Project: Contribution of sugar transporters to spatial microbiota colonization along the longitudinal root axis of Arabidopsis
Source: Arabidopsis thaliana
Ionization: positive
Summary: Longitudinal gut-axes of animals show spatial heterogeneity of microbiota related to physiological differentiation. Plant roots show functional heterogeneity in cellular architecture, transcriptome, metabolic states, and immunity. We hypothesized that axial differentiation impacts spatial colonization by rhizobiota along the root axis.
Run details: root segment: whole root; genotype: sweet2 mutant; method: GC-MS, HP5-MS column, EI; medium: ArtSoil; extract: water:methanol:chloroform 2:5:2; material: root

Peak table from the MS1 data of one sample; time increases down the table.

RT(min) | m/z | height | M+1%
12.86 | 157.0 | 6.6e3 | -
12.86 | 158.0 | 5.0e3 | 21
12.86 | 229.1 | 5.0e3 | -
12.86 | 90.1 | 4.8e3 | -
12.86 | 275.1 | 3.2e3 | -
12.86 | 243.1 | 2.4e3 | -
12.86 | 139.0 | 2.4e3 | -
12.86 | 172.1 | 2.2e3 | -
12.86 | 186.0 | 1.5e3 | -
12.86 | 84.0 | 6.2e3 | -
12.86 | 83.1 | 5.8e3 | -
12.86 | 230.0 | 2.8e3 | -
12.86 | 231.0 | 1.9e3 | -
12.86 | 142.0 | 1.7e3 | -
12.86 | 185.0 | 1.6e3 | -
12.86 | 258.1 | 1.6e3 | -
12.86 | 140.0 | 1.8e3 | -
12.86 | 257.0 | 1.6e3 | -
12.87 | 220.1 | 3.2e3 | -
12.90 | 166.0 | 3.5e3 | -
12.90 | 181.0 | 2.9e3 | -
12.90 | 255.1 | 2.1e3 | -
12.90 | 128.1 | 7.4e3 | -
12.90 | 116.1 | 6.3e3 | -
12.90 | 232.1 | 2.4e3 | -
12.90 | 224.0 | 2.2e3 | -
12.90 | 109.0 | 2.1e3 | -
12.90 | 85.1 | 5.8e3 | -
12.91 | 203.0 | 2.2e3 | -
12.91 | 183.0 | 1.6e3 | -
12.91 | 205.0 | 2.0e3 | -
12.91 | 245.0 | 1.7e3 | -
12.91 | 243.0 | 1.7e3 | -
12.92 | 129.0 | 1.0e4 | -
12.92 | 221.1 | 7.4e3 | 24
12.92 | 145.1 | 4.0e3 | -
12.92 | 261.1 | 3.4e3 | 21
12.92 | 306.1 | 3.3e3 | -
12.92 | 288.1 | 3.2e3 | 31
12.92 | 165.0 | 3.0e3 | -
